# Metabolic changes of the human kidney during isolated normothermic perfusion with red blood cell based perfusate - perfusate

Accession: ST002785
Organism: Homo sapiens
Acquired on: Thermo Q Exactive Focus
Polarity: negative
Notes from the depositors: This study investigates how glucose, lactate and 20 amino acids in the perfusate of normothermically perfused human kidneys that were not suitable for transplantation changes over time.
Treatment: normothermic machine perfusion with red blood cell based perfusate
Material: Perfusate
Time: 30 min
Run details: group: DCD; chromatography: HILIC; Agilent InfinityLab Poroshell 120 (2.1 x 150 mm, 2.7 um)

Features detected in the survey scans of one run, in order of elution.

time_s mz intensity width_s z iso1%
1227 96.977 1.4e5 4 - -
1227 125.900 3.2e4 4 - -
1227 153.992 3.8e4 227 - -
1227 118.999 3.2e4 5 - -
1228 237.950 1.2e5 100 - -
1228 232.925 3.6e4 155 - -
1228 214.022 3.5e4 94 - -
1229 119.069 3.5e4 4 - -
1229 125.900 3.9e4 4 - -
1231 76.970 1.3e5 8 - -
1231 236.953 1.0e5 104 - -
1231 208.935 2.6e5 125 - -
1231 96.977 1.5e5 5 - -
1234 96.977 1.5e5 2 - -
1236 125.900 3.9e4 5 - -
1238 76.970 1.3e5 5 - -
1241 76.970 1.3e5 6 - -
1242 144.975 7.3e4 254 - -
1246 143.916 9.4e4 231 - -
1246 119.070 3.1e4 11 - -
1247 76.970 1.4e5 2 - -
1247 96.977 1.5e5 15 - -
1247 125.900 3.4e4 13 - -
1252 308.060 1.2e5 191 - -
1253 140.986 5.1e4 41 - -
1253 125.900 3.2e4 8 - -
1258 96.977 1.6e5 16 - -
1261 76.970 1.4e5 12 - -
1266 162.893 3.4e4 268 - -
1266 577.136 3.4e4 126 - -
1268 96.977 1.5e5 3 - -
1268 76.970 1.5e5 10 - -
1270 370.061 1.5e5 205 - -
1275 76.970 1.5e5 21 - -
1276 240.871 4.4e4 168 - -
1276 96.977 1.4e5 7 - -
1280 96.977 1.3e5 2 - -
1284 324.052 5.9e4 141 - -
1287 96.977 1.4e5 12 - -
1289 125.900 3.1e4 4 - -
1295 96.977 1.3e5 2 - -
1297 96.977 1.4e5 6 - -
1298 188.966 3.6e4 184 - -
1300 76.970 1.5e5 86 - -
1300 140.986 4.2e4 32 - -
1302 96.977 1.4e5 6 - -
1304 238.870 3.3e4 167 - -
1311 96.977 1.3e5 4 - -
1313 174.956 5.8e4 6 - -
1315 468.030 5.5e4 159 1 32
1319 322.055 1.5e5 161 - -
1319 174.956 4.3e4 2 - -
1320 125.900 3.2e4 6 - -
1321 174.956 4.2e4 2 - -
1322 140.986 4.7e4 4 - -
1323 174.956 3.8e4 3 - -
1325 96.977 1.3e5 12 - -
1326 98.967 7.2e4 165 - -
1329 248.973 2.2e5 168 - -
1329 205.160 1.8e5 168 - -
1329 316.890 5.9e4 141 - -
1329 123.989 7.1e4 216 - -
1329 336.898 6.3e4 163 - -
1330 96.977 1.3e5 4 - -
1330 293.176 3.3e4 136 - -
1332 167.837 7.1e4 101 - -
1340 276.932 1.3e5 130 - -
1340 140.986 4.6e4 19 - -
1341 146.025 5.7e4 161 - -
1343 118.927 8.2e4 236 - -
1343 282.252 3.3e4 116 - -
1343 125.900 3.2e4 9 - -
1344 134.080 3.3e4 92 - -
1344 150.075 3.4e4 118 - -
1345 339.927 3.2e4 80 - -
1345 132.900 6.9e4 99 - -
1345 404.015 6.9e4 159 - -
1346 178.963 3.3e4 139 - -
1349 171.831 4.4e4 99 - -
1349 137.892 3.5e4 91 - -
1349 297.153 3.5e4 125 - -
1349 86.000 9.2e4 132 - -
1349 194.856 3.9e4 105 - -
1349 214.047 3.8e4 164 - -
1349 160.062 3.1e4 249 - -
1351 125.900 3.3e4 6 - -
1353 248.080 4.4e4 20 - -
1353 281.249 1.5e5 116 - -
1354 339.200 4.7e4 132 1 22
1354 159.075 5.8e4 100 - -
1354 114.934 1.3e5 242 - -
1354 169.834 8.5e4 105 - -
1355 176.984 8.9e4 246 - -
1356 180.078 4.7e4 116 - -
1357 158.956 7.7e4 127 - -
1357 198.954 7.5e4 134 - -
1357 194.093 4.2e4 130 - -
1359 96.977 1.1e5 2 - -
1359 141.924 3.9e4 90 - -
1360 81.046 1.0e5 120 - -
1360 129.092 6.8e4 239 - -
1360 148.096 8.3e4 142 - -
1364 215.138 3.8e4 126 - -
1364 131.061 4.0e4 115 - -
1365 311.168 7.5e4 145 - -
1365 214.859 4.9e4 90 - -
1366 135.895 1.3e5 97 - -
1366 96.977 1.1e5 10 - -
1368 253.217 1.2e5 126 - -
1368 83.033 1.1e5 157 - -
1368 258.921 4.3e4 104 - -
1368 126.905 3.6e4 132 - -
1369 294.831 3.4e4 87 - -
1369 187.107 2.0e5 179 - -
1369 160.954 7.2e4 134 - -
1369 140.986 4.6e4 38 - -
1371 119.061 6.7e4 134 - -
1371 192.078 3.6e4 130 - -
1371 150.112 3.2e4 91 - -
1372 87.045 8.5e4 197 - -
1372 394.868 3.8e4 87 - -
1372 161.072 3.2e4 140 - -
1372 115.076 7.5e4 269 - -
1373 275.935 3.6e4 112 - -
1373 96.977 1.2e5 12 - -
1373 158.939 1.2e5 304 - -
1373 111.020 9.8e4 180 - -
1373 189.140 8.6e4 126 - -
1373 269.249 6.2e4 116 - -
1373 84.009 1.2e5 156 - -
1373 217.854 1.1e5 96 - -
1373 235.120 4.7e4 95 - -
1373 257.939 3.5e4 132 - -
1375 357.938 4.7e4 56 1 17
1375 137.072 4.9e4 118 - -
1376 319.152 4.0e4 87 - -
1377 206.942 2.7e5 135 - -
1377 214.135 2.7e5 172 - -
1377 227.202 2.0e5 155 - -
1377 221.104 1.7e5 112 - -
1377 325.184 7.4e4 141 - -
1377 270.088 6.4e4 112 - -
1377 210.088 1.3e5 112 - -
1377 161.108 8.7e4 139 - -
1377 160.935 5.0e4 59 - -
1377 118.005 4.0e4 164 - -
1377 298.913 3.8e4 72 - -
1377 123.056 2.1e5 138 - -
1377 145.077 1.0e5 148 - -
1377 209.130 3.8e4 92 - -
1378 134.973 8.7e4 155 - -
1378 243.899 8.6e4 99 - -
1378 164.091 4.2e4 118 - -
1378 132.868 1.5e5 116 - -
1378 134.865 8.0e4 104 - -
1379 151.051 1.6e5 140 - -
1379 172.088 9.5e4 164 - -
1379 199.170 7.3e4 262 - -
1379 116.010 5.3e4 116 - -
1379 101.981 3.3e4 62 - -
1379 146.966 2.6e5 58 - -
1379 161.914 1.4e5 95 - -
1379 101.061 1.1e5 204 - -
1379 96.986 7.5e4 148 - -
1379 175.124 5.9e4 126 - -
1379 196.853 3.8e4 107 - -
1379 371.055 3.2e4 54 - -
1380 245.895 3.7e4 80 - -
1380 214.071 2.2e5 216 - -
1380 349.074 1.8e5 135 - -
1380 241.217 1.2e5 136 - -
1380 201.123 6.1e4 176 - -
1380 257.240 4.0e4 120 - -
1388 96.977 4.1e4 11 - -
1393 96.977 4.2e4 3 - -
1393 81.046 4.0e4 13 - -
1401 324.052 5.2e4 21 - -
1402 133.066 1.2e5 14 - -
1403 322.055 1.4e5 21 1 10
1403 154.947 4.9e4 15 - -
1404 232.925 7.8e4 2 - -
1404 243.899 6.1e4 9 - -
1404 96.977 5.6e4 11 - -
1404 232.979 3.5e4 2 - -
1406 124.984 3.3e4 9 - -
1407 83.025 7.3e4 8 - -
1407 96.977 6.8e4 2 - -
1407 106.041 3.6e4 7 - -
1408 219.175 2.1e5 23 1 17
1408 201.906 1.0e5 8 - -
1408 316.779 7.6e4 7 - -
1408 234.820 3.9e4 7 - -
1409 187.051 9.0e4 23 - -
1409 156.921 4.5e4 9 - -
1410 76.970 1.0e5 17 - -
1410 81.046 8.1e4 16 - -
1410 96.977 7.6e4 3 - -
1410 101.981 3.9e4 9 - -
1410 294.831 2.8e5 7 1 27
1410 149.108 2.8e5 12 1 7
1410 114.934 2.7e5 8 - -
1410 158.072 2.4e5 8 1 8
1410 404.014 2.1e5 8 1 23
1410 135.895 2.0e5 6 - -
1410 195.906 1.9e5 11 1 6
1410 163.088 1.9e5 10 1 10
1410 200.119 1.7e5 9 1 11
1410 149.072 1.7e5 10 1 8
1410 118.927 1.7e5 8 - -
1410 137.024 1.5e5 2 - -
1410 86.000 1.3e5 8 - -
1410 214.859 1.3e5 8 - -
1410 138.013 1.3e5 8 - -
1410 133.077 1.3e5 9 - -
1410 95.980 1.3e5 22 - -
1410 109.041 1.2e5 11 - -
1410 205.160 1.2e5 16 - -
1410 132.900 1.1e5 6 - -
1410 158.939 1.1e5 7 - -
1410 272.883 1.1e5 11 - -
1410 123.056 1.0e5 8 - -
1410 160.935 1.0e5 8 - -
1410 96.970 9.7e4 19 - -
1410 162.914 9.6e4 7 - -
1410 152.035 8.9e4 15 - -
1410 206.942 8.8e4 11 - -
1410 214.135 8.4e4 9 1 11
1410 151.051 7.7e4 9 - -
1410 218.852 7.6e4 8 - -
1410 253.217 7.4e4 10 1 15
1410 99.006 7.3e4 15 - -
1410 115.921 7.2e4 8 - -
1410 221.104 6.8e4 11 - -
1410 112.986 6.6e4 11 - -
1410 316.890 6.5e4 9 - -
1410 192.911 6.1e4 10 - -
1410 137.892 5.8e4 6 - -
1410 210.089 5.6e4 12 - -
1410 123.902 5.5e4 9 - -
1410 394.868 5.2e4 9 - -
1410 111.020 5.1e4 8 - -
1410 84.009 4.7e4 11 - -
1410 86.025 4.6e4 5 - -
1410 357.938 4.5e4 11 - -
1410 136.040 4.1e4 2 - -
1410 311.168 4.1e4 12 1 21
1410 196.903 4.0e4 11 - -
1410 133.051 3.9e4 16 - -
1410 145.077 3.9e4 7 - -
1410 159.939 3.8e4 8 - -
1410 161.108 3.8e4 8 - -
1410 189.140 3.7e4 8 - -
1410 123.989 3.6e4 8 - -
1410 248.080 3.6e4 2 - -
1410 143.916 3.6e4 7 - -
1410 172.088 3.4e4 7 - -
1410 167.983 3.3e4 22 - -
1410 98.967 3.3e4 19 - -
1410 155.046 3.2e4 13 - -
1410 158.956 3.1e4 9 - -
1411 151.040 2.8e5 1 - -
1411 229.051 2.1e5 2 1 11
1411 197.061 9.7e4 1 - -
1411 118.030 8.6e4 1 - -
1411 289.087 7.1e4 1 - -
1411 149.061 6.8e4 1 - -
1411 397.108 6.3e4 2 - -
1411 227.072 6.2e4 1 - -
1411 243.066 5.4e4 1 - -
1411 381.113 5.4e4 1 - -
1411 257.939 4.6e4 2 - -
1411 159.919 4.6e4 7 - -
1411 141.924 4.2e4 2 - -
1411 149.024 3.6e4 2 - -
1411 163.040 3.6e4 1 - -
1411 165.056 3.4e4 2 - -
1411 228.067 3.3e4 1 - -
1411 105.989 3.2e4 6 - -
1413 255.233 1.9e5 3 1 17
1413 172.958 1.1e5 3 - -
1413 283.264 1.0e5 3 1 20
1413 166.054 4.8e4 3 - -
1421 141.017 3.6e4 26 - -
1433 155.002 2.3e5 32 - -
1435 119.035 6.1e4 16 1 5
1438 146.966 1.3e5 28 - -
1438 349.074 1.1e5 30 1 9
1443 161.914 6.2e4 35 - -
1444 133.066 7.3e4 31 - -
1446 141.017 3.8e4 8 - -
1448 245.895 2.6e5 20 - -
1448 244.897 1.6e5 23 - -
1448 247.892 3.4e4 20 - -
1453 133.066 6.4e4 6 - -
1455 155.002 9.0e4 3 - -
1466 245.895 1.9e5 4 1 1
1466 155.002 1.2e5 3 - -
1466 244.897 9.3e4 4 1 7
1466 119.035 5.9e4 4 - -
1472 245.895 1.2e5 2 - -
1472 212.075 1.1e5 3 1 9
1472 244.897 5.9e4 2 - -
1472 155.002 4.9e4 3 - -
1472 255.233 3.5e4 3 - -
1478 245.895 1.5e5 2 - -
1478 212.075 1.4e5 2 1 11
1478 244.897 1.0e5 2 1 6
1478 349.074 5.4e4 2 1 8
1478 255.233 4.9e4 2 1 20
1478 283.264 3.3e4 2 1 18
1478 346.100 3.3e4 2 1 10
1481 245.895 1.2e5 2 - -
1481 244.897 7.4e4 2 - -
1481 349.074 4.3e4 2 1 8
1497 245.895 1.7e5 2 - -
1497 212.075 1.5e5 2 1 10
1497 244.897 1.1e5 2 - -
1497 155.002 1.0e5 2 - -
1497 255.233 4.7e4 2 1 15
1497 146.966 4.0e4 2 - -
1497 349.074 3.8e4 2 1 9
